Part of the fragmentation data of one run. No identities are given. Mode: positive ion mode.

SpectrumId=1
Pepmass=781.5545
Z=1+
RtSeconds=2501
|Ion m/z|abundance|
|---|---|
|184.009|999|
|185.041|127|
|314.197|108|
|325.346|73|
|361.280|68|
|362.288|82|
|363.240|56|
|469.197|101|
|532.485|62|
|545.228|97|
|549.493|57|
|550.458|497|
|551.374|63|
|609.551|110|
|622.163|144|
|623.458|125|
|624.531|311|
|627.684|98|
|640.540|565|
|650.493|105|
|651.515|125|
|707.387|325|
|722.512|99|
|723.540|57|
|728.528|184|
|735.348|90|
|763.454|793|
|764.517|97|

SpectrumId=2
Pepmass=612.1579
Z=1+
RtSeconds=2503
|Ion m/z|abundance|
|---|---|
|157.029|28|
|201.153|28|
|211.067|26|
|257.219|29|
|281.046|179|
|282.187|35|
|297.081|197|
|298.956|70|
|311.357|34|
|313.239|999|
|314.189|237|
|325.293|108|
|327.356|36|
|355.003|351|
|356.077|180|
|357.008|424|
|366.349|35|
|371.038|31|
|373.165|48|
|505.081|37|
|537.478|24|
|548.895|29|
|549.659|40|
|567.424|31|
|579.202|42|
|593.439|37|
|594.430|196|
|595.136|362|

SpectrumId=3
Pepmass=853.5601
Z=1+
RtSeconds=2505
|Ion m/z|abundance|
|---|---|
|184.021|487|
|185.080|134|
|231.009|355|
|341.261|75|
|497.475|69|
|524.133|101|
|549.576|121|
|623.570|939|
|624.564|523|
|637.588|365|
|647.638|100|
|651.593|71|
|655.624|91|
|660.502|72|
|667.626|117|
|669.628|999|
|671.266|69|
|713.747|146|
|714.618|110|
|736.771|96|
|767.538|389|
|773.817|82|
|791.693|86|
|795.639|81|
|796.563|77|
|818.404|90|
|822.532|112|
|836.583|389|

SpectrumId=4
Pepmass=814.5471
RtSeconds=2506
|Ion m/z|abundance|
|---|---|
|183.994|999|
|185.012|124|
|597.598|159|
|623.553|20|
|625.537|66|
|627.757|24|
|629.487|560|
|673.605|26|
|755.493|50|
|769.313|20|
|771.232|26|
|796.632|405|
|797.610|93|

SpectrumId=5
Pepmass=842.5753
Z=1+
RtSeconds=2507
|Ion m/z|abundance|
|---|---|
|184.009|45|
|313.234|28|
|361.229|82|
|387.267|32|
|623.535|112|
|624.546|216|
|625.511|999|
|761.521|36|
|779.485|37|
|797.591|35|
|824.536|34|

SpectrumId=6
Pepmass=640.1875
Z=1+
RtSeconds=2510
|Ion m/z|abundance|
|---|---|
|169.120|54|
|183.787|67|
|250.125|54|
|280.998|999|
|296.962|783|
|298.965|120|
|299.896|64|
|309.244|47|
|313.229|83|
|355.106|412|
|371.093|58|
|373.117|89|
|375.231|72|
|384.306|85|
|417.887|47|
|423.440|70|
|438.303|70|
|529.313|54|
|558.714|80|
|566.301|54|
|577.535|133|
|581.614|106|
|582.379|147|
|594.570|242|
|595.280|513|
|597.657|64|
|621.748|280|
|622.530|390|

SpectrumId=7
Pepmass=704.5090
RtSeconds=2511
|Ion m/z|abundance|
|---|---|
|184.072|999|
|185.075|229|
|186.076|112|
|704.506|28|

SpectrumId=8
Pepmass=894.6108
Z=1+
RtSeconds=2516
|Ion m/z|abundance|
|---|---|
|100.111|999|
|184.072|112|
|313.271|31|
|623.499|201|

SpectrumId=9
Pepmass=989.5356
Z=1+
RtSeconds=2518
|Ion m/z|abundance|
|---|---|
|277.275|38|
|324.324|60|
|366.915|45|
|489.841|49|
|539.334|28|
|591.445|57|
|613.224|39|
|615.409|36|
|623.486|999|
|692.412|69|
|708.719|23|
|725.609|39|
|729.609|49|
|745.611|52|
|783.646|48|
|795.534|58|
|808.808|39|
|815.645|39|
|817.551|308|
|877.632|43|
|888.066|28|
|926.669|48|
|930.001|69|
|944.943|35|
|953.715|37|
|971.428|166|
|972.279|46|
|989.543|38|

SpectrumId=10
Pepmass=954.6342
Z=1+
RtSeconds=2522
|Ion m/z|abundance|
|---|---|
|239.181|25|
|293.106|31|
|331.063|230|
|332.073|54|
|332.907|35|
|387.202|36|
|421.427|41|
|547.600|28|
|603.350|31|
|622.898|24|
|623.609|591|
|649.489|402|
|652.479|48|
|670.393|39|
|684.526|29|
|702.513|53|
|743.608|26|
|752.463|32|
|755.764|29|
|783.450|47|
|795.505|68|
|878.753|40|
|891.505|25|
|894.301|43|
|918.899|40|
|922.703|33|
|926.622|25|
|936.605|999|

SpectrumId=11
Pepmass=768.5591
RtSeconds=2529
|Ion m/z|abundance|
|---|---|
|183.965|23|
|549.513|183|
|550.501|325|
|551.464|999|
|552.334|22|

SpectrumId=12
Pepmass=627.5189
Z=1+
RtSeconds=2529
|Ion m/z|abundance|
|---|---|
|131.060|258|
|143.056|277|
|145.039|324|
|147.041|222|
|157.099|251|
|159.031|302|
|161.124|264|
|171.125|204|
|172.080|199|
|173.039|228|
|185.115|228|
|199.071|228|
|201.129|260|
|202.169|244|
|213.189|328|
|239.222|345|
|240.191|307|
|241.156|204|
|313.252|506|
|314.210|883|
|315.253|460|
|339.262|514|
|340.247|999|
|341.279|844|
|369.265|368|
|370.266|769|
|371.239|420|
|609.623|319|

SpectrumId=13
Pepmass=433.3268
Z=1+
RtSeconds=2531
|Ion m/z|abundance|
|---|---|
|85.122|256|
|99.087|136|
|127.054|455|
|141.057|562|
|148.943|160|
|275.021|999|
|287.703|20|
|289.074|961|
|293.114|143|
|307.172|121|
|320.865|106|
|322.950|52|
|415.249|30|

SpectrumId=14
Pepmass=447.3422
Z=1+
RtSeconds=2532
|Ion m/z|abundance|
|---|---|
|98.984|64|
|104.121|31|
|121.100|43|
|136.999|225|
|149.022|928|
|155.009|178|
|164.106|87|
|211.035|54|
|263.191|32|
|311.257|68|
|429.389|999|

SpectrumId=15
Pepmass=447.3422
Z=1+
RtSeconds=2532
|Ion m/z|abundance|
|---|---|
|85.089|201|
|99.116|124|
|141.022|469|
|148.895|68|
|167.019|99|
|289.047|538|
|307.103|999|
|311.246|163|
|365.292|37|
|429.326|603|
|430.134|49|
|431.112|89|

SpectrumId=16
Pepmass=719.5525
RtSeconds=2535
|Ion m/z|abundance|
|---|---|
|184.031|999|
|184.994|298|
|186.024|138|
|701.547|272|

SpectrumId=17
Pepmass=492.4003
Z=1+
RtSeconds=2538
|Ion m/z|abundance|
|---|---|
|120.953|70|
|124.893|84|
|124.999|900|
|149.022|714|
|181.217|75|
|184.072|999|
|222.206|83|
|320.271|76|
|341.022|75|

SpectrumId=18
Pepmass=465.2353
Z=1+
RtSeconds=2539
|Ion m/z|abundance|
|---|---|
|155.014|31|
|175.124|41|
|187.173|21|
|195.222|23|
|211.025|22|
|213.166|30|
|225.113|25|
|227.174|26|
|229.104|42|
|255.144|34|
|265.317|22|
|283.165|56|
|293.202|246|
|311.204|999|
|312.144|64|
|313.296|32|
|331.324|25|
|356.950|82|
|377.287|31|
|401.420|23|
|402.275|58|
|405.318|29|
|407.280|30|
|419.342|100|
|420.385|745|
|446.456|36|
|447.330|378|
|448.228|196|

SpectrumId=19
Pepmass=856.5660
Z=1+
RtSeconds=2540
|Ion m/z|abundance|
|---|---|
|184.114|174|
|208.258|48|
|282.999|121|
|309.194|31|
|313.234|88|
|327.178|49|
|383.230|39|
|449.229|42|
|528.432|32|
|597.675|80|
|621.482|225|
|623.523|147|
|624.852|49|
|639.521|761|
|649.570|105|
|671.501|999|
|672.793|34|
|685.638|39|
|689.488|48|
|758.580|62|
|769.572|198|
|782.372|109|
|793.509|280|
|797.614|52|
|811.410|104|
|838.327|201|
|838.935|70|
|856.570|62|

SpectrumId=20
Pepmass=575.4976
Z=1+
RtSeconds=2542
|Ion m/z|abundance|
|---|---|
|121.092|124|
|123.103|100|
|135.052|118|
|137.118|109|
|147.028|87|
|149.079|105|
|151.167|87|
|161.068|118|
|163.122|200|
|175.066|175|
|177.211|80|
|189.169|69|
|191.187|72|
|203.190|70|
|221.242|81|
|237.151|87|
|239.244|537|
|245.252|179|
|249.165|73|
|263.179|752|
|265.247|105|
|297.245|50|
|301.318|164|
|313.228|63|
|319.193|999|
|321.190|81|
|501.438|469|
|519.629|124|

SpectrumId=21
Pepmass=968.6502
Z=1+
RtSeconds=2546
|Ion m/z|abundance|
|---|---|
|227.271|60|
|354.196|82|
|367.164|153|
|426.271|137|
|444.098|69|
|457.343|79|
|524.544|92|
|545.722|55|
|584.620|135|
|601.658|220|
|623.638|60|
|649.753|62|
|651.584|64|
|680.341|149|
|682.507|110|
|742.263|94|
|751.593|114|
|806.635|106|
|851.152|68|
|892.779|63|
|894.869|71|
|906.946|149|
|923.694|112|
|924.648|56|
|932.531|342|
|936.723|69|
|949.876|240|
|950.768|999|

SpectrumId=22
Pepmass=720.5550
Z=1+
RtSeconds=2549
|Ion m/z|abundance|
|---|---|
|124.999|30|
|184.072|999|
|185.075|235|
|186.076|239|
|187.080|37|

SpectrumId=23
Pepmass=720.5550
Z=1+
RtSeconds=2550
|Ion m/z|abundance|
|---|---|
|184.015|999|
|185.020|438|
|186.004|462|
|187.001|67|
|221.029|21|
|415.387|27|
|442.227|21|
|468.357|42|
|469.391|52|
|496.476|48|
|497.352|41|
|526.534|21|
|549.696|51|
|656.726|29|
|658.377|22|
|662.009|22|
|703.526|247|
|704.583|28|

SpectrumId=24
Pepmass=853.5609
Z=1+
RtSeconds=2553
|Ion m/z|abundance|
|---|---|
|229.877|63|
|231.081|380|
|266.023|27|
|403.496|41|
|415.455|28|
|623.552|999|
|625.744|55|
|635.229|28|
|655.627|32|
|668.554|142|
|733.603|38|
|750.447|83|
|795.657|163|
|808.198|35|
|821.582|30|
|835.766|196|
|853.559|35|

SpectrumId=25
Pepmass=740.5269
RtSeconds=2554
|Ion m/z|abundance|
|---|---|
|124.998|21|
|146.980|23|
|184.072|894|
|523.470|118|
|556.465|142|
|557.469|860|
|680.455|73|
|681.461|999|
|740.531|156|

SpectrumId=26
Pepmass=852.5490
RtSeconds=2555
|Ion m/z|abundance|
|---|---|
|183.953|999|
|184.845|98|
|186.079|30|
|277.127|36|
|517.416|31|
|523.228|39|
|548.417|47|
|599.607|136|
|623.466|325|
|624.517|299|
|649.628|58|
|651.653|52|
|667.620|400|
|680.496|59|
|698.405|99|
|711.474|61|
|747.407|39|
|765.501|138|
|780.732|30|
|793.173|93|
|794.490|986|
|807.565|84|
|816.738|37|
|818.647|36|
|820.629|116|
|822.852|44|
|834.571|994|
|835.628|76|

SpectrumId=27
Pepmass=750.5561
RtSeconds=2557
|Ion m/z|abundance|
|---|---|
|183.982|291|
|478.314|386|
|496.269|999|
|732.467|70|

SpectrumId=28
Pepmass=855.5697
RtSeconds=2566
|Ion m/z|abundance|
|---|---|
|184.040|667|
|385.222|125|
|386.258|90|
|391.313|113|
|455.262|94|
|497.348|84|
|545.229|127|
|599.433|122|
|611.435|179|
|617.373|215|
|624.386|570|
|625.568|216|
|638.586|153|
|641.542|85|
|670.028|172|
|670.746|419|
|671.552|174|
|714.688|138|
|725.852|97|
|752.583|134|
|757.626|182|
|758.644|231|
|774.494|110|
|779.632|102|
|781.351|108|
|795.447|135|
|819.684|147|
|837.671|999|

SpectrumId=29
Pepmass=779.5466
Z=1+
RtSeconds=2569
|Ion m/z|abundance|
|---|---|
|184.095|999|
|185.151|97|
|231.117|186|
|267.167|58|
|313.303|83|
|341.369|58|
|359.355|154|
|361.442|45|
|387.373|97|
|454.547|28|
|477.510|32|
|485.387|24|
|501.416|30|
|524.840|24|
|549.465|258|
|550.714|73|
|596.578|25|
|638.702|45|
|670.579|28|
|680.236|47|
|681.483|25|
|703.621|44|
|705.556|27|
|721.484|103|
|733.927|47|
|749.455|29|
|761.548|336|
|779.551|84|

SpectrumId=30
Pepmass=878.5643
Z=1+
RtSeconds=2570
|Ion m/z|abundance|
|---|---|
|183.967|579|
|385.239|54|
|488.998|73|
|509.328|49|
|549.586|59|
|577.552|147|
|578.539|102|
|579.510|188|
|582.676|69|
|596.215|122|
|605.616|60|
|622.441|50|
|623.624|107|
|634.670|86|
|660.592|49|
|684.456|54|
|693.500|83|
|737.894|52|
|743.245|50|
|791.493|999|
|792.481|211|
|815.453|72|
|818.522|93|
|820.623|263|
|842.542|88|
|844.541|53|
|860.526|615|
|861.661|197|

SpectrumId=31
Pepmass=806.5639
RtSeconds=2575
|Ion m/z|abundance|
|---|---|
|184.013|999|
|184.814|36|
|207.970|185|
|339.285|21|
|480.397|25|
|496.341|21|
|566.302|22|
|599.489|190|
|621.494|880|
|622.589|59|
|639.466|39|
|649.516|110|
|665.599|75|
|708.581|82|
|719.481|409|
|720.554|26|
|748.558|27|
|788.560|309|
|806.560|36|

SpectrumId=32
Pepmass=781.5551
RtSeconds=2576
|Ion m/z|abundance|
|---|---|
|184.034|999|
|185.016|134|
|208.079|49|
|339.419|124|
|363.288|121|
|389.321|69|
|521.377|74|
|544.740|47|
|549.513|79|
|550.489|169|
|609.490|72|
|622.496|82|
|623.609|89|
|624.568|219|
|627.636|100|
|639.906|61|
|640.536|362|
|650.473|79|
|651.597|170|
|669.626|54|
|683.570|74|
|689.630|65|
|700.571|47|
|707.575|215|
|722.621|83|
|735.507|70|
|763.570|708|
|764.578|65|

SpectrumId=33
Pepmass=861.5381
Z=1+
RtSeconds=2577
|Ion m/z|abundance|
|---|---|
|505.408|28|
|581.307|25|
|601.553|274|
|602.660|27|
|605.278|30|
|625.595|27|
|675.657|44|
|676.555|999|
|677.216|34|
|681.449|20|
|701.475|21|
|763.697|32|
|785.536|37|
|793.351|35|
|843.529|183|
|844.784|29|
|861.530|26|

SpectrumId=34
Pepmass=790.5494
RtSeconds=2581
|Ion m/z|abundance|
|---|---|
|184.024|308|
|184.990|29|
|388.304|28|
|573.517|62|
|575.553|235|
|605.567|999|
|606.424|28|
|649.524|180|
|731.446|20|
|732.645|40|
|772.565|114|
|773.486|34|

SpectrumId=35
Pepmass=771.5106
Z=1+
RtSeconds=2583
|Ion m/z|abundance|
|---|---|
|175.147|30|
|184.072|999|
|185.075|135|
|195.001|50|
|219.174|24|
|258.810|28|
|269.224|85|
|287.234|81|
|313.271|213|
|336.821|23|
|343.260|55|
|380.459|26|
|414.027|23|
|516.660|27|
|522.999|24|
|571.584|27|
|599.486|39|

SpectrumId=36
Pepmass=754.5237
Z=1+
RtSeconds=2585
|Ion m/z|abundance|
|---|---|
|184.025|999|
|185.022|267|
|186.012|124|
|361.328|23|
|362.347|38|
|537.551|201|
|613.567|147|
|695.567|35|
|696.603|24|
|718.420|23|
|736.566|104|

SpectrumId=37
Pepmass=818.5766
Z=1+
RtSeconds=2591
|Ion m/z|abundance|
|---|---|
|91.054|20|
|95.085|46|
|109.100|28|
|119.085|28|
|124.999|25|
|133.100|22|
|184.072|999|
|185.076|33|
|195.001|21|
|203.178|30|
|313.272|164|
|314.275|151|
|315.278|76|
|363.287|127|
|599.496|31|
|600.501|55|
|601.505|214|

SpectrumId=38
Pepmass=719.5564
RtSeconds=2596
|Ion m/z|abundance|
|---|---|
|183.972|999|
|184.978|278|
|185.961|131|
|701.635|282|

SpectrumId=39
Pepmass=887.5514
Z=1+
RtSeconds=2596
|Ion m/z|abundance|
|---|---|
|269.154|23|
|270.203|21|
|339.256|37|
|340.263|34|
|341.355|24|
|344.305|28|
|599.552|40|
|600.471|55|
|624.627|21|
|625.606|197|
|626.549|291|
|627.489|999|
|628.443|30|
|702.620|48|
|869.535|104|

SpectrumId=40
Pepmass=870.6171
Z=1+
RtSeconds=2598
|Ion m/z|abundance|
|---|---|
|100.111|999|
|184.072|623|
|313.271|119|
|599.498|130|

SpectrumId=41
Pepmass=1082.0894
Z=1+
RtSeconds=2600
|Ion m/z|abundance|
|---|---|
|573.070|141|
|601.030|498|
|619.124|31|
|1064.936|999|

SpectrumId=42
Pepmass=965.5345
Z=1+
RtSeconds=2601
|Ion m/z|abundance|
|---|---|
|195.100|999|
|367.171|111|
|377.197|53|
|432.403|75|
|497.316|143|
|498.511|63|
|524.307|76|
|582.427|142|
|587.461|64|
|599.564|812|
|600.499|54|
|611.559|60|
|623.731|63|
|627.579|65|
|629.489|92|
|648.504|68|
|649.714|62|
|650.639|139|
|687.655|59|
|689.188|115|
|692.499|93|
|759.763|75|
|811.573|87|
|812.652|111|
|905.680|277|
|906.326|83|
|907.736|260|
|947.718|686|

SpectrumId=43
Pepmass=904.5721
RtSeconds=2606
|Ion m/z|abundance|
|---|---|
|255.268|94|
|287.054|334|
|503.468|115|
|549.446|118|
|576.636|159|
|577.479|116|
|597.379|137|
|598.348|147|
|599.526|999|
|600.490|327|
|603.532|786|
|604.631|137|
|605.655|248|
|625.554|136|
|633.712|90|
|645.658|109|
|770.558|105|
|808.282|129|
|819.708|102|
|840.055|172|
|843.617|167|
|844.594|207|
|846.620|435|
|847.544|140|
|859.755|136|
|863.688|173|
|886.740|735|
|887.663|513|

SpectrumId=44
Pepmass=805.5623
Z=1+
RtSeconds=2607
|Ion m/z|abundance|
|---|---|
|184.080|999|
|185.087|131|
|186.045|80|
|231.070|153|
|313.342|31|
|339.353|154|
|340.318|30|
|387.330|92|
|475.338|31|
|525.381|46|
|575.557|158|
|576.572|57|
|588.549|35|
|606.564|66|
|620.582|75|
|621.592|62|
|623.592|40|
|633.444|59|
|634.548|34|
|664.602|49|
|708.568|37|
|718.464|39|
|746.744|47|
|759.952|34|
|769.625|51|
|786.683|78|
|787.582|491|
|788.560|66|

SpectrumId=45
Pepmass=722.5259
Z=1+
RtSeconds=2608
|Ion m/z|abundance|
|---|---|
|183.999|999|
|184.982|197|
|705.514|511|
|706.252|26|

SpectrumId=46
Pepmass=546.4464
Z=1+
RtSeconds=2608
|Ion m/z|abundance|
|---|---|
|184.002|29|
|374.142|21|
|447.277|999|
|448.216|32|
|483.185|37|
|487.495|36|
|501.477|35|
|502.422|22|
|528.275|146|
|529.421|117|

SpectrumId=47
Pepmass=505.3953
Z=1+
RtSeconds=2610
|Ion m/z|abundance|
|---|---|
|149.038|118|
|184.136|94|
|193.193|58|
|207.130|120|
|221.153|147|
|227.958|71|
|231.129|95|
|250.278|57|
|292.219|81|
|311.128|186|
|313.273|186|
|315.291|196|
|332.154|148|
|345.135|103|
|374.296|106|
|379.293|117|
|407.292|126|
|447.417|225|
|448.369|71|
|460.292|607|
|462.473|167|
|464.971|78|
|469.389|101|
|470.562|99|
|473.479|193|
|486.542|48|
|487.454|999|
|489.254|508|

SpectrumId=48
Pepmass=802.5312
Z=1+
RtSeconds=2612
|Ion m/z|abundance|
|---|---|
|183.980|999|
|599.505|78|
|617.545|23|
|630.423|129|
|661.589|27|
|784.491|186|

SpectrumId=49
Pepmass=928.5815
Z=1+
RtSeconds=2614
|Ion m/z|abundance|
|---|---|
|286.980|346|
|331.092|191|
|469.218|101|
|575.382|104|
|589.558|81|
|599.579|232|
|600.532|311|
|601.641|402|
|602.504|171|
|607.655|102|
|623.690|245|
|625.587|218|
|645.722|92|
|647.353|124|
|649.614|86|
|651.559|84|
|667.729|182|
|668.578|132|
|734.608|999|
|753.362|86|
|772.674|102|
|820.854|90|
|851.744|108|
|892.667|147|
|893.874|110|
|896.714|86|
|910.751|468|
|911.542|424|

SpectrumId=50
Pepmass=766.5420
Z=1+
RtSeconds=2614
|Ion m/z|abundance|
|---|---|
|183.988|101|
|382.183|136|
|549.438|999|
|550.318|23|
|625.465|106|
|748.603|41|

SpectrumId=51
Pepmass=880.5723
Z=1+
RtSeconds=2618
|Ion m/z|abundance|
|---|---|
|183.984|555|
|257.997|555|
|313.263|510|
|491.534|199|
|565.179|211|
|577.438|186|
|581.626|252|
|582.417|174|
|605.548|166|
|607.532|286|
|623.612|999|
|624.672|200|
|625.676|192|
|627.529|310|
|645.601|371|
|663.458|675|
|693.590|170|
|695.554|974|
|739.685|185|
|779.670|260|
|781.669|165|
|817.425|532|
|820.541|186|
|821.577|224|
|822.681|243|
|827.971|166|
|835.627|251|
|862.622|991|

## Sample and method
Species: Mus musculus
Method: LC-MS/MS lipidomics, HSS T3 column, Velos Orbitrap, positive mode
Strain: C57BL/6J
Material: lung
Data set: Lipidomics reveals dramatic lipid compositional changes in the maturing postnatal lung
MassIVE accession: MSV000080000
